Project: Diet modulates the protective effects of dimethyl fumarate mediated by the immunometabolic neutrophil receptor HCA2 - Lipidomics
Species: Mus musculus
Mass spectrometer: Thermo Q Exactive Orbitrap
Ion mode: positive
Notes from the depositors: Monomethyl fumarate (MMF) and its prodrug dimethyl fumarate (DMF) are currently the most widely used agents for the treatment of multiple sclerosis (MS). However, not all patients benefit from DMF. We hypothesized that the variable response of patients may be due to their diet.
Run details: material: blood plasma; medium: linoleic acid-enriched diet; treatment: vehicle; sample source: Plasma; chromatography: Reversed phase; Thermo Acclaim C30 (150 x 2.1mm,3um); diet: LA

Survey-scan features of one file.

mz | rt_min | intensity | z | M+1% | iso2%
796.470 | 1.18 | 1.0e7 | - | - | -
870.520 | 1.20 | 1.1e7 | 2 | 69 | -
527.992 | 1.20 | 1.1e7 | - | - | -
751.942 | 1.20 | 9.8e6 | 2 | 97 | -
588.010 | 1.20 | 7.7e6 | - | - | -
840.497 | 1.20 | 7.2e6 | - | - | -
849.009 | 1.20 | 7.1e6 | 2 | 89 | -
914.546 | 1.20 | 6.8e6 | 2 | 57 | -
773.955 | 1.20 | 6.5e6 | - | - | -
892.534 | 1.20 | 6.4e6 | 2 | 79 | -
895.510 | 1.20 | 4.9e6 | - | - | -
1150.669 | 1.20 | 4.3e6 | 1 | 53 | -
1194.695 | 1.20 | 4.3e6 | - | - | -
606.867 | 1.20 | 4.2e6 | - | - | -
1238.721 | 1.20 | 3.8e6 | - | - | -
707.917 | 1.20 | 3.2e6 | - | - | -
936.557 | 1.20 | 2.9e6 | - | - | -
721.415 | 1.20 | 2.2e6 | 2 | 130 | -
726.894 | 1.23 | 1.1e7 | 2 | 71 | -
705.383 | 1.23 | 1.1e7 | - | - | -
851.485 | 1.23 | 1.0e7 | - | - | -
652.868 | 1.23 | 1.0e7 | - | - | -
674.881 | 1.23 | 9.1e6 | 2 | 84 | -
814.946 | 1.23 | 7.6e6 | - | - | -
564.319 | 1.23 | 6.3e6 | - | - | -
771.922 | 1.23 | 6.2e6 | - | - | -
529.309 | 1.23 | 5.8e6 | - | - | -
850.985 | 1.23 | 5.6e6 | 1 | 43 | -
558.659 | 1.23 | 5.0e6 | - | - | -
682.869 | 1.23 | 4.9e6 | - | - | -
732.407 | 1.23 | 4.8e6 | - | - | -
858.973 | 1.23 | 3.8e6 | 2 | 103 | -
549.308 | 1.23 | 3.1e6 | - | - | -
534.634 | 1.23 | 3.0e6 | - | - | -
792.933 | 1.27 | 1.3e7 | 2 | 72 | -
913.462 | 1.27 | 1.2e7 | 2 | 92 | -
891.448 | 1.27 | 1.2e7 | 2 | 94 | -
696.895 | 1.27 | 1.1e7 | 2 | 71 | -
836.959 | 1.27 | 1.0e7 | 2 | 93 | -
971.513 | 1.27 | 1.0e7 | 2 | 127 | -
1419.781 | 1.27 | 9.8e6 | 1 | 81 | -
963.527 | 1.27 | 9.2e6 | - | - | -
828.971 | 1.27 | 9.1e6 | 2 | 71 | -
784.947 | 1.27 | 9.1e6 | 2 | 83 | -
704.881 | 1.27 | 7.7e6 | - | - | -
985.541 | 1.27 | 7.4e6 | 2 | 75 | -
1524.808 | 1.27 | 6.9e6 | - | - | -
525.284 | 1.27 | 5.9e6 | - | - | -
661.357 | 1.27 | 5.5e6 | - | - | -
481.258 | 1.27 | 5.3e6 | - | - | -
671.821 | 1.27 | 5.1e6 | - | - | -
872.998 | 1.27 | 5.0e6 | 2 | 77 | -
1127.572 | 1.27 | 4.7e6 | - | - | -
1551.855 | 1.27 | 4.6e6 | 1 | 105 | -
1023.537 | 1.27 | 4.5e6 | - | - | -
1067.569 | 1.27 | 3.8e6 | - | - | -
617.334 | 1.27 | 1.8e6 | - | - | -
1243.675 | 1.29 | 1.3e7 | 1 | 46 | 43
693.333 | 1.29 | 1.3e7 | 2 | 51 | -
1199.651 | 1.29 | 1.2e7 | 1 | 45 | -
1303.677 | 1.29 | 1.2e7 | 1 | 61 | -
1331.727 | 1.29 | 1.2e7 | 1 | 86 | -
619.307 | 1.29 | 1.2e7 | 2 | 61 | -
1375.754 | 1.29 | 1.2e7 | 1 | 57 | -
1391.727 | 1.29 | 9.2e6 | 1 | 71 | -
1155.624 | 1.29 | 9.0e6 | 1 | 71 | -
1347.700 | 1.29 | 8.9e6 | 1 | 79 | -
1435.755 | 1.29 | 8.6e6 | - | - | -
1215.622 | 1.29 | 7.7e6 | - | - | -
567.294 | 1.29 | 7.6e6 | - | - | -
1479.778 | 1.29 | 7.1e6 | 1 | 103 | -
1171.598 | 1.29 | 6.6e6 | - | - | -
935.976 | 1.29 | 6.5e6 | - | - | -
1259.649 | 1.29 | 6.3e6 | - | - | -
957.990 | 1.29 | 5.4e6 | - | - | -
305.155 | 1.29 | 5.3e6 | - | - | -
1508.831 | 1.29 | 5.2e6 | - | - | -
829.435 | 1.29 | 4.8e6 | - | - | -
1567.828 | 1.29 | 4.6e6 | - | - | -
638.842 | 1.29 | 4.2e6 | - | - | -
1595.882 | 1.29 | 3.9e6 | - | - | -
785.410 | 1.29 | 3.8e6 | - | - | -
578.993 | 1.29 | 3.2e6 | - | - | -
815.448 | 1.33 | 1.0e7 | - | - | -
1463.805 | 1.33 | 7.1e6 | 1 | 94 | -
1111.599 | 1.33 | 6.2e6 | - | - | -
653.370 | 1.33 | 5.8e6 | - | - | -
683.371 | 1.33 | 4.0e6 | - | - | -
699.403 | 1.33 | 3.0e6 | - | - | -
543.002 | 1.38 | 5.0e6 | - | - | -
562.339 | 1.38 | 2.5e6 | - | - | -
584.352 | 1.42 | 5.1e6 | - | - | -
331.042 | 1.46 | 4.0e6 | - | - | -
356.217 | 1.46 | 3.9e6 | - | - | -
302.017 | 1.46 | 1.2e6 | - | - | -
471.185 | 1.51 | 2.5e6 | - | - | -
293.096 | 1.51 | 2.2e6 | - | - | -
316.246 | 1.51 | 1.2e6 | - | - | -
387.271 | 1.51 | 1.1e6 | - | - | -
369.261 | 1.51 | 8.1e5 | - | - | -
427.264 | 1.56 | 9.4e6 | 1 | 24 | -
504.169 | 1.56 | 7.2e6 | 1 | 30 | -
443.238 | 1.56 | 3.1e6 | 1 | 22 | -
412.243 | 1.56 | 1.5e6 | - | - | -
250.176 | 1.56 | 1.1e6 | - | - | -
467.270 | 1.56 | 1.0e6 | 1 | 32 | -
842.534 | 1.56 | 7.4e5 | - | - | -
361.232 | 1.56 | 3.7e5 | - | - | -
349.015 | 1.56 | 3.6e5 | - | - | -
501.286 | 1.59 | 4.7e6 | 1 | 31 | -
353.227 | 1.59 | 2.3e6 | 1 | 21 | -
512.332 | 1.59 | 1.5e6 | 1 | 29 | -
439.275 | 1.59 | 1.4e6 | - | - | -
389.155 | 1.59 | 1.2e6 | - | - | -
321.240 | 1.59 | 1.1e6 | - | - | -
289.105 | 1.59 | 1.0e6 | - | - | -
302.148 | 1.59 | 9.8e5 | - | - | -
536.332 | 1.59 | 9.5e5 | - | - | -
295.225 | 1.59 | 7.6e5 | - | - | -
820.522 | 1.59 | 7.0e5 | 2 | 85 | -
279.092 | 1.59 | 6.1e5 | - | - | -
405.129 | 1.59 | 6.0e5 | - | - | -
335.147 | 1.59 | 5.9e5 | - | - | -
478.194 | 1.59 | 5.4e5 | - | - | -
500.176 | 1.59 | 4.2e5 | - | - | -
887.565 | 1.59 | 3.7e5 | - | - | -
310.233 | 1.59 | 3.4e5 | - | - | -
558.314 | 1.59 | 2.9e5 | - | - | -
349.196 | 1.59 | 2.1e5 | - | - | -
369.201 | 1.63 | 8.7e5 | - | - | -
552.326 | 1.63 | 6.5e5 | - | - | -
771.482 | 1.63 | 3.7e5 | - | - | -
655.753 | 1.63 | 3.4e5 | - | - | -
909.580 | 1.63 | 3.2e5 | - | - | -
574.309 | 1.63 | 3.2e5 | - | - | -
538.347 | 1.67 | 1.7e6 | 1 | 30 | -
471.265 | 1.67 | 5.1e5 | - | - | -
332.217 | 1.67 | 4.1e5 | - | - | -
667.096 | 1.67 | 3.8e5 | - | - | -
435.212 | 1.67 | 3.4e5 | - | - | -
264.194 | 1.67 | 2.3e5 | - | - | -
316.164 | 1.69 | 8.1e5 | - | - | -
301.096 | 1.69 | 4.7e5 | - | - | -
453.165 | 1.69 | 3.7e5 | - | - | -
303.121 | 1.69 | 3.2e5 | - | - | -
878.057 | 1.69 | 2.8e5 | - | - | -
333.165 | 1.69 | 2.1e5 | - | - | -
720.009 | 1.69 | 2.0e5 | - | - | -
769.445 | 1.73 | 5.8e5 | - | - | -
348.191 | 1.73 | 2.6e5 | - | - | -
635.410 | 1.73 | 2.4e5 | - | - | -
584.330 | 1.73 | 2.4e5 | - | - | -
834.030 | 1.73 | 2.2e5 | - | - | -
403.170 | 1.73 | 2.0e5 | - | - | -
425.227 | 1.76 | 7.7e5 | - | - | -
343.293 | 1.76 | 5.3e5 | - | - | -
792.494 | 1.76 | 4.0e5 | - | - | -
317.054 | 1.76 | 3.9e5 | - | - | -
583.252 | 1.76 | 2.9e5 | - | - | -
621.071 | 1.76 | 2.7e5 | - | - | -
542.320 | 1.76 | 2.6e5 | - | - | -
336.248 | 1.76 | 2.5e5 | - | - | -
292.224 | 1.76 | 2.2e5 | - | - | -
478.230 | 1.79 | 8.9e6 | 1 | 22 | 7
403.183 | 1.79 | 1.8e6 | 1 | 25 | -
409.253 | 1.79 | 7.7e5 | - | - | -
365.275 | 1.79 | 3.7e5 | - | - | -
256.298 | 1.79 | 3.1e5 | - | - | -
776.326 | 1.79 | 2.5e5 | - | - | -
422.264 | 1.81 | 2.8e6 | 1 | 26 | -
879.541 | 1.81 | 1.8e6 | 1 | 50 | 17
901.523 | 1.81 | 1.4e6 | 1 | 64 | 18
753.472 | 1.81 | 9.9e5 | 1 | 70 | -
636.162 | 1.81 | 6.9e5 | 1 | 42 | -
388.303 | 1.81 | 4.2e5 | - | - | -
855.540 | 1.81 | 3.2e5 | 2 | 77 | -
811.513 | 1.81 | 3.0e5 | - | - | -
650.755 | 1.81 | 2.7e5 | - | - | -
641.255 | 1.81 | 2.6e5 | - | - | -
290.207 | 1.81 | 2.4e5 | - | - | -
900.069 | 1.81 | 2.1e5 | 2 | 171 | -
848.508 | 1.81 | 2.0e5 | - | - | -
484.300 | 1.84 | 7.6e5 | 1 | 40 | -
540.363 | 1.84 | 6.9e5 | 1 | 22 | -
807.256 | 1.84 | 4.4e5 | 1 | 46 | -
398.227 | 1.84 | 3.9e5 | - | - | -
829.237 | 1.84 | 3.1e5 | - | - | -
1444.719 | 1.84 | 3.0e5 | - | - | -
562.346 | 1.86 | 4.0e5 | 1 | 30 | -
411.269 | 1.86 | 2.7e5 | - | - | -
337.232 | 1.86 | 2.6e5 | - | - | -
901.077 | 1.86 | 2.1e5 | - | - | -
370.292 | 1.89 | 1.5e6 | 1 | 24 | -
679.434 | 1.89 | 4.4e5 | - | - | -
857.051 | 1.89 | 3.3e5 | 1 | 28 | -
835.038 | 1.89 | 2.6e5 | - | - | -
635.744 | 1.89 | 2.1e5 | - | - | -
466.289 | 1.91 | 2.3e6 | 1 | 29 | -
534.315 | 1.91 | 7.0e5 | 1 | 34 | -
488.271 | 1.91 | 6.1e5 | 1 | 20 | -
655.272 | 1.91 | 4.4e5 | - | - | -
878.562 | 1.91 | 3.6e5 | - | - | -
415.202 | 1.91 | 2.6e5 | - | - | -
335.216 | 1.94 | 1.5e6 | 1 | 20 | -
351.190 | 1.94 | 9.3e5 | 1 | 16 | -
510.315 | 1.94 | 4.3e5 | - | - | -
316.222 | 1.94 | 3.1e5 | - | - | -
347.015 | 1.96 | 2.4e5 | - | - | -
429.258 | 1.96 | 2.2e5 | - | - | -
439.274 | 1.99 | 4.1e6 | - | - | -
413.284 | 1.99 | 4.9e5 | 1 | 27 | -
484.250 | 1.99 | 2.0e5 | - | - | -
305.245 | 2.12 | 6.8e5 | 1 | 25 | -
264.230 | 2.12 | 2.8e5 | - | - | -
293.209 | 2.12 | 2.3e5 | - | - | -
560.331 | 2.14 | 8.3e5 | 1 | 28 | -
536.331 | 2.14 | 5.9e5 | 1 | 34 | -
320.254 | 2.17 | 9.0e5 | 1 | 29 | -
514.288 | 2.17 | 5.9e5 | - | - | -
580.276 | 2.17 | 5.8e5 | - | - | -
505.229 | 2.17 | 5.1e5 | - | - | -
588.302 | 2.17 | 4.0e5 | - | - | -
480.306 | 2.17 | 2.9e5 | - | - | -
454.170 | 2.17 | 2.4e5 | - | - | -
455.270 | 2.20 | 1.1e7 | 1 | 28 | -
542.321 | 2.20 | 1.1e7 | 1 | 30 | 7
372.308 | 2.20 | 9.1e6 | 1 | 22 | -
318.238 | 2.20 | 3.3e6 | 1 | 18 | -
394.329 | 2.20 | 1.7e6 | 1 | 27 | -
564.302 | 2.20 | 1.6e6 | 1 | 39 | -
334.212 | 2.20 | 7.3e5 | - | - | -
508.260 | 2.20 | 4.5e5 | - | - | -
900.572 | 2.20 | 3.6e5 | - | - | -
432.189 | 2.20 | 2.6e5 | - | - | -
711.697 | 2.20 | 2.4e5 | - | - | -
739.492 | 2.22 | 1.5e6 | 1 | 50 | -
296.256 | 2.22 | 7.1e5 | - | - | -
540.303 | 2.26 | 7.2e6 | 1 | 31 | -
481.229 | 2.26 | 2.6e6 | - | - | -
492.307 | 2.26 | 1.8e6 | 1 | 22 | -
500.310 | 2.26 | 1.8e6 | 1 | 25 | -
556.277 | 2.26 | 1.6e6 | - | - | -
279.230 | 2.26 | 1.3e6 | - | - | -
857.270 | 2.26 | 7.7e5 | - | - | -
859.281 | 2.26 | 5.0e5 | - | - | -
361.271 | 2.26 | 3.9e5 | - | - | -
285.240 | 2.26 | 2.6e5 | - | - | -
450.295 | 2.29 | 8.7e6 | 1 | 22 | -
506.261 | 2.29 | 8.3e6 | 1 | 23 | -
431.214 | 2.29 | 7.9e6 | 1 | 25 | -
1007.601 | 2.29 | 4.1e6 | 1 | 66 | -
471.263 | 2.29 | 1.1e6 | - | - | -
530.321 | 2.29 | 9.8e5 | - | - | -
558.275 | 2.29 | 8.8e5 | - | - | -
813.306 | 2.29 | 6.9e5 | - | - | -
643.281 | 2.29 | 6.0e5 | - | - | -
689.935 | 2.29 | 5.1e5 | - | - | -
892.303 | 2.29 | 4.1e5 | - | - | -
983.601 | 2.34 | 9.9e6 | 1 | 57 | -
1057.615 | 2.34 | 3.7e6 | 1 | 54 | -
398.324 | 2.34 | 3.0e6 | - | - | -
621.299 | 2.34 | 2.2e6 | - | - | -
506.321 | 2.34 | 1.7e6 | - | - | -
603.289 | 2.34 | 1.5e6 | - | - | -
416.334 | 2.34 | 5.2e5 | - | - | -
961.619 | 2.38 | 1.2e7 | 1 | 57 | -
457.229 | 2.38 | 5.9e6 | - | - | -
532.277 | 2.38 | 5.3e6 | 1 | 23 | -
1033.616 | 2.38 | 5.3e6 | - | - | -
903.057 | 2.38 | 8.0e5 | - | - | -
590.318 | 2.42 | 1.1e7 | 1 | 31 | -
1083.631 | 2.42 | 8.0e6 | - | - | -
1135.664 | 2.42 | 3.9e6 | - | - | -
550.325 | 2.42 | 3.0e6 | - | - | -
606.291 | 2.42 | 2.7e6 | - | - | -
840.525 | 2.42 | 2.5e6 | - | - | -
531.245 | 2.42 | 2.1e6 | - | - | -
476.310 | 2.46 | 9.8e6 | 1 | 23 | -
1059.631 | 2.46 | 8.4e6 | 1 | 98 | -
512.332 | 2.46 | 5.7e6 | - | - | -
507.245 | 2.51 | 5.0e6 | - | - | -
582.291 | 2.51 | 3.5e6 | - | - | -
526.326 | 2.56 | 1.0e7 | 1 | 46 | -
1604.976 | 2.61 | 4.5e6 | - | - | -
482.321 | 2.65 | 1.1e7 | 1 | 29 | -
502.289 | 2.65 | 8.6e6 | 1 | 41 | -
1321.312 | 2.65 | 5.3e6 | 2 | 100 | -
1558.995 | 2.65 | 5.2e6 | 1 | 131 | -
1077.621 | 2.65 | 5.2e6 | - | - | -
1001.650 | 2.65 | 4.7e6 | - | - | -
1606.986 | 2.65 | 2.7e6 | - | - | -
869.207 | 2.65 | 2.3e6 | - | - | -
1101.618 | 2.65 | 2.2e6 | - | - | -
1580.978 | 2.68 | 1.0e7 | 1 | 97 | 77
1062.150 | 2.68 | 4.4e6 | - | - | -
1023.631 | 2.68 | 2.3e6 | - | - | -
478.289 | 2.72 | 1.2e7 | 1 | 23 | -
974.599 | 2.75 | 7.6e6 | 1 | 62 | -
558.292 | 2.75 | 7.2e6 | 1 | 30 | 31
532.336 | 2.75 | 4.8e6 | - | - | -
399.207 | 2.75 | 3.5e6 | - | - | -
483.245 | 2.78 | 1.3e7 | 1 | 21 | -
1027.665 | 2.78 | 4.2e6 | 1 | 69 | -
1052.657 | 2.78 | 2.1e6 | - | - | -
925.825 | 2.78 | 2.0e6 | - | - | -
1050.649 | 2.78 | 1.9e6 | - | - | -
833.270 | 2.78 | 1.5e6 | - | - | -
1090.681 | 2.82 | 3.4e6 | - | - | -
789.244 | 2.82 | 2.1e6 | - | - | -
530.318 | 2.82 | 1.8e6 | - | - | -
756.477 | 2.85 | 3.6e6 | - | - | -
734.213 | 2.85 | 3.0e6 | 2 | 74 | -
703.451 | 2.85 | 2.3e6 | - | - | -
1113.676 | 2.89 | 6.7e6 | 1 | 78 | -
756.225 | 2.89 | 5.3e6 | - | - | -
767.232 | 2.89 | 3.9e6 | 1 | 47 | -
800.251 | 2.89 | 3.2e6 | - | - | -
811.258 | 2.89 | 2.8e6 | - | - | -
744.969 | 2.89 | 2.6e6 | - | - | -
1137.675 | 2.89 | 2.5e6 | 1 | 71 | -
987.282 | 2.89 | 2.3e6 | - | - | -
1003.297 | 2.89 | 2.1e6 | - | - | -
959.607 | 2.89 | 2.0e6 | - | - | -
1076.668 | 2.89 | 1.5e6 | - | - | -
509.260 | 2.92 | 1.0e7 | - | - | -
528.340 | 2.92 | 9.0e6 | 1 | 30 | -
869.878 | 2.92 | 7.8e6 | 3 | 136 | -
1115.693 | 2.92 | 7.5e6 | 1 | 55 | 23
884.554 | 2.92 | 6.2e6 | 3 | 177 | -
943.255 | 2.92 | 5.0e6 | 3 | 180 | -
400.339 | 2.92 | 5.0e6 | - | - | -
973.273 | 2.92 | 3.5e6 | 3 | 100 | -
987.951 | 2.92 | 3.5e6 | - | - | -
788.995 | 2.92 | 2.8e6 | 2 | 132 | -
1001.955 | 2.92 | 2.7e6 | 3 | 129 | -
1558.991 | 2.92 | 2.7e6 | - | - | -
778.239 | 2.92 | 2.6e6 | - | - | -
745.722 | 2.92 | 2.4e6 | - | - | -
688.443 | 2.92 | 2.1e6 | - | - | -
701.695 | 2.92 | 1.6e6 | - | - | -
459.245 | 2.97 | 1.0e7 | 1 | 21 | -
913.904 | 2.97 | 8.0e6 | 3 | 149 | -
534.292 | 2.97 | 6.7e6 | 1 | 31 | -
928.581 | 2.97 | 6.5e6 | 3 | 128 | -
899.229 | 2.97 | 6.4e6 | 3 | 139 | -
734.464 | 2.97 | 5.5e6 | - | - | -
870.058 | 2.97 | 3.8e6 | - | - | -
755.975 | 2.97 | 3.8e6 | - | - | -
712.450 | 2.97 | 3.7e6 | - | - | -
811.177 | 2.97 | 3.3e6 | 3 | 144 | -
913.583 | 2.97 | 2.4e6 | - | - | -
690.187 | 2.97 | 2.3e6 | - | - | -
722.957 | 2.97 | 2.2e6 | - | - | -
659.761 | 2.97 | 1.9e6 | - | - | -
825.852 | 3.03 | 5.6e6 | 3 | 133 | -
957.930 | 3.03 | 3.9e6 | 3 | 150 | -
767.485 | 3.03 | 3.3e6 | 1 | 68 | -
842.204 | 3.03 | 2.6e6 | - | - | -
711.950 | 3.03 | 2.4e6 | - | - | -
1508.977 | 3.08 | 8.1e6 | 1 | 125 | -
855.204 | 3.08 | 7.2e6 | 3 | 123 | -
496.307 | 3.08 | 6.6e6 | - | - | -
1559.995 | 3.08 | 5.5e6 | - | - | -
1535.994 | 3.08 | 5.1e6 | - | - | -
1029.622 | 3.08 | 4.2e6 | - | - | -
796.500 | 3.08 | 3.9e6 | 3 | 133 | -
944.596 | 3.08 | 3.3e6 | 1 | 66 | -
850.197 | 3.08 | 2.0e6 | - | - | -
840.529 | 3.15 | 7.0e6 | 3 | 106 | -
841.868 | 3.15 | 3.7e6 | - | - | -
782.163 | 3.15 | 2.4e6 | - | - | -
313.271 | 3.15 | 2.3e6 | - | - | -
572.368 | 3.18 | 7.1e6 | - | - | -
811.846 | 3.18 | 4.4e6 | - | - | -
834.854 | 3.18 | 3.2e6 | - | - | -
1562.010 | 3.22 | 9.9e6 | - | - | -
454.290 | 3.22 | 9.5e6 | - | - | -
1561.004 | 3.22 | 6.3e6 | - | - | -
528.390 | 3.26 | 1.0e7 | - | - | -
1565.039 | 3.26 | 7.0e6 | - | - | -
1313.842 | 3.26 | 4.1e6 | - | - | -
1326.351 | 3.30 | 5.9e6 | 2 | 125 | -
1072.723 | 3.30 | 4.2e6 | 1 | 72 | -
1081.649 | 3.30 | 4.0e6 | - | - | -
1587.024 | 3.33 | 1.3e7 | 1 | 96 | -
762.492 | 3.33 | 2.9e6 | - | - | -
480.305 | 3.37 | 9.5e6 | - | - | -
1066.180 | 3.37 | 6.0e6 | - | - | -
718.465 | 3.37 | 5.0e6 | 3 | 167 | -
487.349 | 3.37 | 4.2e6 | - | - | -
1025.158 | 3.37 | 4.0e6 | 2 | 73 | -
733.475 | 3.37 | 4.0e6 | - | - | -
748.150 | 3.37 | 3.7e6 | - | - | -
1047.170 | 3.37 | 3.2e6 | - | - | -
1053.670 | 3.37 | 2.2e6 | - | - | -
762.826 | 3.37 | 1.8e6 | - | - | -
703.790 | 3.41 | 8.7e6 | 3 | 104 | -
540.362 | 3.41 | 7.4e6 | 1 | 29 | -
1069.708 | 3.41 | 6.8e6 | 1 | 81 | -
1002.644 | 3.41 | 5.8e6 | 2 | 102 | -
